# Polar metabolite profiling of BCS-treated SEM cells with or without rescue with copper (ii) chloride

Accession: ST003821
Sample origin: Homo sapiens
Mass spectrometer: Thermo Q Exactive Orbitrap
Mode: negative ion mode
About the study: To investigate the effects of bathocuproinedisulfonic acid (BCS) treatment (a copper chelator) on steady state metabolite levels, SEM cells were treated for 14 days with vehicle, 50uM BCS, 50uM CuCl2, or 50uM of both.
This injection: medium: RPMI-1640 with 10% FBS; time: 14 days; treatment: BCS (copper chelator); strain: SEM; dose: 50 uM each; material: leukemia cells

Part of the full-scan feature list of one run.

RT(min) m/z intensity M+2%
12.39 163.062 1.3e5 -
12.39 92.022 1.2e5 -
12.39 199.025 9.6e4 -
12.42 152.989 1.7e6 -
12.42 458.903 1.1e6 -
12.42 175.025 1.0e6 -
12.42 198.986 8.8e5 -
12.42 122.991 7.1e5 -
12.42 460.900 6.7e5 -
12.42 101.061 5.3e5 -
12.42 197.973 2.8e5 -
12.42 418.963 2.7e5 -
12.42 135.986 2.5e5 -
12.42 154.003 2.0e5 -
12.42 168.991 2.0e5 -
12.42 196.641 1.5e5 -
12.42 199.346 1.5e5 -
12.42 103.040 1.1e5 -
12.42 167.989 1.1e5 -
12.44 110.991 8.8e5 -
12.44 151.994 5.8e5 -
12.44 136.994 4.6e5 -
12.44 259.961 2.6e5 -
12.44 154.996 2.6e5 -
12.44 139.994 2.1e5 -
12.44 124.994 1.8e5 -
12.44 107.991 1.5e5 -
12.44 307.031 1.3e5 -
12.44 253.035 1.3e5 -
12.44 122.033 1.1e5 -
12.44 170.028 1.1e5 -
12.44 125.007 1.1e5 -
12.44 297.912 1.1e5 -
12.44 297.026 1.1e5 -
12.44 398.956 9.9e4 -
12.47 219.969 8.6e5 -
12.47 213.982 8.5e5 -
12.47 198.060 6.4e5 -
12.47 108.004 6.2e5 -
12.47 227.020 4.5e5 -
12.47 481.977 4.0e5 -
12.47 138.986 3.0e5 -
12.47 168.984 2.8e5 -
12.47 107.999 2.2e5 -
12.47 349.042 1.8e5 -
12.47 154.048 1.6e5 -
12.47 235.943 1.4e5 -
12.47 145.124 1.2e5 -
12.47 256.987 1.1e5 -
12.47 377.036 1.0e5 -
12.47 197.968 9.8e4 -
12.47 325.933 9.8e4 -
12.47 466.988 9.7e4 -
12.47 199.134 9.5e4 -
12.50 197.979 7.1e5 -
12.50 369.000 2.7e5 -
12.50 239.020 2.5e5 -
12.50 253.944 1.5e5 -
12.50 251.470 1.4e5 -
12.50 257.925 1.2e5 -
12.50 288.917 1.0e5 -
12.52 503.947 1.2e5 -
12.52 98.490 1.1e5 -
12.52 198.009 1.1e5 -
12.55 197.997 6.5e5 -
12.55 212.003 2.4e5 -
12.55 226.018 2.3e5 -
12.55 185.003 1.8e5 -
12.55 154.966 1.0e5 -
12.57 215.020 2.8e5 -
12.57 315.036 1.8e5 -
12.57 319.031 1.4e5 -
12.57 136.040 1.1e5 -
12.57 408.981 1.1e5 -
12.60 381.049 3.4e5 -
12.60 287.072 1.8e5 -
12.60 337.042 1.5e5 -
12.60 287.052 1.4e5 -
12.60 243.062 1.3e5 -
12.62 348.043 1.7e5 -
12.62 91.022 1.8e6 -
12.62 326.061 8.1e5 2
12.62 261.073 1.1e5 -
12.62 130.033 1.1e5 -
12.62 146.046 1.1e5 -
12.62 609.168 1.0e5 -
12.64 286.068 1.3e6 -
12.65 245.030 5.9e5 -
12.65 289.020 3.1e5 -
12.65 385.042 1.4e5 -
12.67 127.004 3.5e5 -
12.70 201.004 2.9e5 -
12.70 343.031 2.3e5 -
12.70 327.036 2.2e5 -
12.70 295.886 2.0e5 -
12.70 305.052 1.9e5 -
12.72 275.041 3.2e5 -
12.75 161.009 1.9e5 -
12.75 283.046 1.7e5 -
12.77 422.088 1.4e5 -
